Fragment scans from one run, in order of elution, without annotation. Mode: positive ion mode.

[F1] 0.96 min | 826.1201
trace (<4%): 189.073
minor (4-15%): 205.095,209.076,623.032
major (15-50%): 188.070
dominant (>50%): 622.030

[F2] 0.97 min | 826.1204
trace (<4%): 146.059
minor (4-15%): 189.071,205.097,623.031
major (15-50%): 188.069
dominant (>50%): 622.028

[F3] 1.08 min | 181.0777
trace (<4%): 67.029,128.934
minor (4-15%): 69.044,96.055,97.969,123.078,125.053
dominant (>50%): 124.049

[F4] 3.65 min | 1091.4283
minor (4-15%): 481.195,594.207,602.201,612.235,824.314,851.335,853.312,870.334,909.326,927.358,1074.400,1091.424
major (15-50%): 244.091,373.134,382.171,497.197,611.241,723.248,741.287,852.299,869.330
dominant (>50%): 740.286

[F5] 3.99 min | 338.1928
major (15-50%): 73.028,109.065,109.099,123.041,123.079,139.007,145.018,171.034,179.072,182.104,183.063,189.046,191.065,196.087,207.056,249.113,251.075,277.097,279.123,315.155
dominant (>50%): 209.076,233.071

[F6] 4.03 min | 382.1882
trace (<4%): 97.066,121.099,137.092,223.090,326.160
minor (4-15%): 89.058,99.041,123.040,161.064,181.081,183.064,209.076,233.067,240.131,277.097,303.143,331.175,347.165,349.182,379.678
major (15-50%): 195.097
dominant (>50%): 382.187

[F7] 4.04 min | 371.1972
major (15-50%): 69.035,89.059,99.044,101.059,111.042,123.039,123.080,133.086,139.078,155.072,167.037,169.017,177.113,183.063,261.130,287.141,349.180
dominant (>50%): 209.076,303.140,305.161,331.174,347.167

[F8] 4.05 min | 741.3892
trace (<4%): 133.087,209.083,271.114,351.174,397.187,415.192,419.190
dominant (>50%): 741.389

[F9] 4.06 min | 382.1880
major (15-50%): 121.099,130.999,139.004,157.021,195.094,209.076,223.105,237.104,239.055,277.138,347.172,349.182,357.165,379.680
dominant (>50%): 382.188

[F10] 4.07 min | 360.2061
major (15-50%): 100.991,123.081,153.059
dominant (>50%): 89.059,109.059,121.100,123.042,125.058,145.021,155.068,189.044,205.131,207.048,233.066,277.091,321.123,337.169

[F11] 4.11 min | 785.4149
trace (<4%): 197.079,209.083,225.110,237.105,267.115,269.137,311.140,395.183,403.192,409.180,413.171
dominant (>50%): 785.414

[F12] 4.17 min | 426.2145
trace (<4%): 89.060,123.042,155.067,225.109,233.065,234.073,255.080,277.097,331.175,391.191,423.701
minor (4-15%): 209.077,223.097,237.109,293.144,305.158,349.182,375.196,393.209,419.234,423.207
dominant (>50%): 426.214

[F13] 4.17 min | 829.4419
trace (<4%): 209.078,223.093,237.103,283.115,345.150,419.182,455.214,747.016
dominant (>50%): 829.442

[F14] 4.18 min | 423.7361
major (15-50%): 207.052
dominant (>50%): 69.033,107.083,109.064,123.078,133.085,157.014,189.041,209.077,237.108,237.152,251.088,267.125,287.144,313.139,347.162,393.208,421.217

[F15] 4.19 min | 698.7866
minor (4-15%): 121.083,159.076,207.111,214.116,230.076,235.106,236.107,240.133,244.093,268.128,298.106,306.142,324.153,337.149,344.117,566.221,594.213,611.241
major (15-50%): 382.171,497.201
dominant (>50%): 120.080,177.086

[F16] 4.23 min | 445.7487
major (15-50%): 99.042,123.078,133.098,157.016,162.060,167.037,167.080,181.081,191.068,197.079,223.093,349.181,375.201,393.207,435.224
dominant (>50%): 123.040,137.057,139.004,139.072,209.079,255.118,347.173

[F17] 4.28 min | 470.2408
trace (<4%): 97.065,123.040,123.079,133.083,139.005,165.051,181.081,207.096,223.100,235.131,251.125,253.097,265.106,283.118,349.184,393.210,435.224
minor (4-15%): 209.077,267.114,467.237,467.735
dominant (>50%): 470.241

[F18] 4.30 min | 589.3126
trace (<4%): 137.056,155.068,177.111,197.078,209.079,223.091,261.132,283.116,329.151,349.182,393.212,437.233,481.268,558.015,564.294,565.292
minor (4-15%): 89.058,133.085,586.805,587.304
major (15-50%): 586.304
dominant (>50%): 589.312

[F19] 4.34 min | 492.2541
trace (<4%): 211.096,239.083
minor (4-15%): 99.042,123.041,137.054,137.097,139.006,179.067,181.080,197.080,209.076,251.124,267.119,269.134,283.113,323.154,341.146,435.224,479.246,489.240,489.745
dominant (>50%): 492.254

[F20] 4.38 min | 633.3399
trace (<4%): 95.047,131.069,177.111,209.076,217.103,261.131,305.155,321.122,323.147,325.159,333.062,349.185,393.206,437.234,481.257,631.832
minor (4-15%): 89.059,133.085,630.832,631.332
major (15-50%): 630.331
dominant (>50%): 633.338

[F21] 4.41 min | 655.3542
trace (<4%): 137.058,155.069,177.113,261.132,295.152,305.159,341.155,349.179,393.207,437.233,481.261,482.263,525.283,630.330,630.837,653.845
minor (4-15%): 89.059,133.085,652.844,653.353
major (15-50%): 652.344
dominant (>50%): 655.351

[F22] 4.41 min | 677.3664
trace (<4%): 111.043,137.056,177.111,209.076,211.091,221.130,261.129,349.181,393.212,403.192,437.241,525.287,652.349,652.844,653.339,655.354
minor (4-15%): 89.060,133.084,674.357,674.857,675.355
dominant (>50%): 677.364

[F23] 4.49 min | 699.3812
trace (<4%): 131.070,137.058,155.070,177.110,178.115,261.132,287.148,305.153,331.174,349.180,393.213,419.227,437.234,481.260,525.285,697.373,697.869
minor (4-15%): 89.060,133.085,696.371,696.871
dominant (>50%): 699.377

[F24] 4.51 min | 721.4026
minor (4-15%): 111.042,137.059,175.096,177.112,243.119,305.157,349.183,375.202,419.223,481.262,482.261,525.285,569.316,696.890,719.884
major (15-50%): 89.059,393.209,437.238,719.387
dominant (>50%): 133.086,718.382,718.883

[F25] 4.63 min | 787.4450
minor (4-15%): 90.065,134.088,155.069,169.087,175.093,178.116,199.096,283.173,305.157,375.202,419.227,437.232,569.312,785.932
major (15-50%): 87.045,137.058,784.418,784.918,785.418
dominant (>50%): 89.059,133.084,177.111

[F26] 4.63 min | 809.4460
trace (<4%): 131.070,175.097,177.108,209.076,287.149,305.156,331.173,349.184,393.213,419.226,437.238,481.262,525.290,569.315,613.339,807.934
minor (4-15%): 89.058,133.085,806.434,806.933,807.433
dominant (>50%): 809.443

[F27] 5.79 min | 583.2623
minor (4-15%): 205.086,251.122,295.113
major (15-50%): 123.040,123.080,139.075,177.088,181.082,193.083,195.097,197.078,209.077,235.133,237.107,267.118,279.116,295.151,298.127,323.143,558.011
dominant (>50%): 297.123,583.255

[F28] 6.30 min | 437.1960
minor (4-15%): 105.068,107.085,109.063,109.101,111.079,121.101,123.041,137.056,139.010,179.065,193.083,205.079,249.109,251.090,291.157,311.143,365.153,435.270
major (15-50%): 123.079,209.077,223.092
dominant (>50%): 437.195

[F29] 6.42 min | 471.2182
trace (<4%): 105.107,109.100,151.075,153.053,223.090,267.119,283.110
minor (4-15%): 86.095,97.064,123.040,123.078,124.998,185.076,209.075,237.110,285.244,450.300,468.307,469.313
major (15-50%): 104.106
dominant (>50%): 184.072

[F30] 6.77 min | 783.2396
trace (<4%): 123.041,123.079,137.057,181.082,195.097,197.078,209.078,211.094,223.092,237.108,295.151,311.143,781.419
major (15-50%): 184.072
dominant (>50%): 783.239

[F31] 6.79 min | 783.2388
trace (<4%): 123.078,139.073,193.082,209.079,223.093
minor (4-15%): 123.040,137.055,181.082,185.077,197.076
dominant (>50%): 184.072,783.240

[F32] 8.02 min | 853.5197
minor (4-15%): 89.060,123.040,123.080,133.084,137.058,177.113,181.080,193.084,197.076,209.080,211.093,233.116,237.110,251.125,310.278,415.190,439.191,851.015,851.471
major (15-50%): 184.071
dominant (>50%): 309.278,853.513

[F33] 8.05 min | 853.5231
minor (4-15%): 89.059,123.040,123.080,137.056,177.110,181.084,184.072,197.077,209.077,211.093,237.109,255.119,283.114,283.173,310.279,415.189,455.225,850.509,851.509
major (15-50%): 133.085
dominant (>50%): 309.278,853.515

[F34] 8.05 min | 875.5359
trace (<4%): 197.076
minor (4-15%): 89.059,123.040,137.055,177.109,181.081,184.072,193.083,195.097,255.121,269.135,419.220,443.226,499.250,831.513,872.512,873.016,873.491
major (15-50%): 133.085,310.281
dominant (>50%): 309.278,875.525

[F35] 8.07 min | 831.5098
minor (4-15%): 89.058,97.064,99.043,123.041,137.054,177.111,181.084,197.076,209.076,223.090,237.107,271.113,385.180,443.223,828.490,828.992,829.454
major (15-50%): 133.085,184.071,310.281
dominant (>50%): 309.277,831.501

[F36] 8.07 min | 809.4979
trace (<4%): 807.573
minor (4-15%): 185.075,309.279,806.571
major (15-50%): 809.487
dominant (>50%): 184.072

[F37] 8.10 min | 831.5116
minor (4-15%): 89.059,123.040,123.079,137.056,177.110,193.080,195.098,197.079,209.075,211.093,221.112,237.109,251.126,253.106,310.282,397.183,828.489,828.998
major (15-50%): 133.084
dominant (>50%): 184.072,309.278,831.501

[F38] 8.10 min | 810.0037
trace (<4%): 133.084
minor (4-15%): 185.075,309.277
dominant (>50%): 184.072

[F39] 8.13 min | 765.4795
minor (4-15%): 89.059,123.040,123.080,133.084,137.057,181.085,185.076,193.082,197.077,209.075,223.094,237.109,255.116,310.279,403.196,419.310,623.513,762.454,762.954,763.454
dominant (>50%): 184.073,309.278

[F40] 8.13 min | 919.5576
minor (4-15%): 123.040,123.078,133.084,139.005,181.082,193.080,195.096,211.096,237.110,253.105,269.141,297.128,310.280,443.220,459.228,473.234,499.253,917.056,917.455
major (15-50%): 197.078
dominant (>50%): 309.278,919.555

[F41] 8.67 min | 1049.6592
trace (<4%): 99.044,99.079,109.100,113.057,123.078,137.056,165.088,184.071,195.095,237.109,283.114,291.118,297.134,309.278,310.275,359.169,573.286,575.301,622.024,808.585
minor (4-15%): 253.105
dominant (>50%): 1049.665

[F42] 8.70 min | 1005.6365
trace (<4%): 97.064,99.045,181.085,209.113,251.088,271.120,455.264,501.260,535.278
minor (4-15%): 123.041,123.081,184.071,197.076,209.077,211.091,237.109,255.119,267.120,309.278,483.254,555.316
dominant (>50%): 1005.636

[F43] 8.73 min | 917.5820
trace (<4%): 123.079,137.056,153.052,197.078,209.078,223.094,235.133,255.120,309.275,310.282,329.158,403.196,443.218,511.255,915.465
minor (4-15%): 123.040,181.086,195.096,237.111,253.103,281.133
dominant (>50%): 917.582

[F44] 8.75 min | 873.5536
minor (4-15%): 123.040,123.079,137.054,139.075,179.067,181.082,195.095,197.078,209.077,223.091,237.108,251.124,253.103,255.119,267.121,309.278,443.223,455.229,471.217,871.463
major (15-50%): 184.071
dominant (>50%): 873.554

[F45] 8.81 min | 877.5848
minor (4-15%): 99.042,123.041,123.080,137.056,181.082,197.079,209.078,211.094,237.111,255.117,267.118,271.119,381.186,385.186,403.189,439.226,441.210,461.231,874.558,875.558
major (15-50%): 184.072
dominant (>50%): 877.586

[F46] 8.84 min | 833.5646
trace (<4%): 124.998,181.082,197.076,211.093,773.514,830.526
minor (4-15%): 123.041,137.056,185.075,649.515
major (15-50%): 833.565
dominant (>50%): 184.072

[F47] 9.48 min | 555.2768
major (15-50%): 123.079,137.056,164.078,179.066,179.104,183.062,193.084,195.098,209.078,223.093,237.108,251.121,255.121,281.097,295.114,295.151,309.130,311.147,313.162,329.158
dominant (>50%): 123.040,181.084

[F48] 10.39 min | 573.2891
major (15-50%): 137.094,139.074,179.067,179.104,183.061,223.094,237.109,253.142,295.149,311.146,313.162,571.466,573.294
dominant (>50%): 123.040,123.078,137.056,181.083,195.098,197.077,209.077,255.119,329.157

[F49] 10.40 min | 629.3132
major (15-50%): 97.064,123.079,137.056,179.102,181.083,183.062,195.099,197.078,209.078,237.107,253.102,253.140,255.119,311.147,313.160,327.139,330.159,341.153,369.189
dominant (>50%): 123.040,329.156,627.532

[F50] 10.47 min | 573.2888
major (15-50%): 97.063,124.085,137.095,139.072,179.103,183.061,195.098,209.076,223.093,237.109,267.119,295.151,311.147,313.161,325.163
dominant (>50%): 123.041,123.079,137.056,181.083,197.077,255.119,329.155

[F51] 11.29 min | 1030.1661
trace (<4%): 89.061,95.084,101.055,133.083,137.057,169.084,171.100,177.109,223.093,251.124,267.120,329.152,353.299,559.293,569.317,622.028,657.453,1028.651
minor (4-15%): 123.079,310.280
major (15-50%): 309.277
dominant (>50%): 1030.165

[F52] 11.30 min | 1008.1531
trace (<4%): 99.043,113.059,115.074,123.080,133.084,137.056,166.087,195.099,197.076,251.127,353.189,367.172,471.220,515.243,525.289,623.037,1005.169,1005.494
minor (4-15%): 310.280,622.026
major (15-50%): 309.277
dominant (>50%): 1008.151

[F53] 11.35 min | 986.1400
trace (<4%): 95.085,123.041,131.067,133.082,137.096,181.082,195.097,197.075,209.078,210.083,211.095,251.126,253.105,271.114,443.224,499.244,525.368,569.318
minor (4-15%): 310.280,622.028
major (15-50%): 309.278
dominant (>50%): 986.140

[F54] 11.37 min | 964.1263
trace (<4%): 97.065,113.058,123.042,183.098,207.097,223.090,237.109,281.135,311.284,325.161,455.227,517.261,525.375,623.022
minor (4-15%): 123.077,133.086,181.082,211.093,310.281,622.027
major (15-50%): 309.278
dominant (>50%): 964.125

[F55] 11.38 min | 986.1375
trace (<4%): 123.043,123.078,131.068,139.073,153.089,157.084,177.088,177.109,181.081,195.098,197.078,255.120,267.121,329.153,337.163,409.186,525.278,983.515
minor (4-15%): 310.282,622.025
major (15-50%): 309.278
dominant (>50%): 986.141

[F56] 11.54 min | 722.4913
trace (<4%): 137.057,209.077,497.272
minor (4-15%): 123.039,123.079,440.205,553.333,609.401,665.463,686.441
major (15-50%): 439.202,496.271,552.332,608.395,664.457,685.435
dominant (>50%): 495.266,551.329,607.390,663.454

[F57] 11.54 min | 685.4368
trace (<4%): 97.063,137.055,139.074,179.102,223.094,237.107,283.112,323.147,341.154,369.181,385.179,387.196
minor (4-15%): 123.040,123.080,181.081,195.096,197.076,209.077,255.119,329.158,399.196
dominant (>50%): 685.436

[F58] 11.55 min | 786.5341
trace (<4%): 237.109
minor (4-15%): 122.095,123.041,123.080,125.089,181.082,185.075,195.097,255.119,387.195,427.225,439.202,496.270,552.331,664.458
major (15-50%): 495.265,551.329,607.391,608.395,663.454
dominant (>50%): 124.085,184.072

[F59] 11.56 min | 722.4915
trace (<4%): 123.040,197.077,255.120,383.141
minor (4-15%): 440.205,497.271,553.334,609.395,665.461,686.439
major (15-50%): 439.203,496.269,552.332,608.393,664.457,685.435
dominant (>50%): 495.266,551.328,607.391,663.453

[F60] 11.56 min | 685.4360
trace (<4%): 97.063,123.041,124.086,137.056,137.095,179.105,181.081,183.061,193.083,197.078,209.077,237.109,251.123,255.118,295.150,325.159,381.188,387.200,683.591
minor (4-15%): 123.079,329.157
dominant (>50%): 685.437

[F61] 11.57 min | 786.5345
trace (<4%): 209.077
minor (4-15%): 122.094,123.040,123.079,125.088,181.081,185.073,195.099,255.120,439.198,496.271,553.336,665.460
major (15-50%): 495.266,551.329,552.330,607.391,608.395,663.453,664.459
dominant (>50%): 124.086,184.072

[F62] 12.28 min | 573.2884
major (15-50%): 137.056,139.072,183.061,209.076,211.091,223.093,237.107,239.125,267.118,269.134,295.148,309.166,313.161,330.159,571.294,573.288
dominant (>50%): 123.041,181.083,195.097,197.076,255.118,329.156

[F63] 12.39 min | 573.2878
major (15-50%): 165.051,179.067,179.104,183.060,193.081,207.099,209.077,223.093,235.129,237.108,267.119,295.151,313.160,571.274,573.283
dominant (>50%): 123.040,137.056,181.082,195.096,197.076,255.119,329.154

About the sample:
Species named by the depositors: Homo sapiens
Mass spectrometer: maXis
Study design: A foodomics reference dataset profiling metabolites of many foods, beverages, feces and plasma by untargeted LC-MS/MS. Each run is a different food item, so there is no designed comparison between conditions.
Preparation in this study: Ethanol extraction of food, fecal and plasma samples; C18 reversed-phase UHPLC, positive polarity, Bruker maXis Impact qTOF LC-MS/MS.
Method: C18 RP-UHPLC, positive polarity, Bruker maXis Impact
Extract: ethanol
Study: CIAO C18-LC-MS/MS Positive Polarity
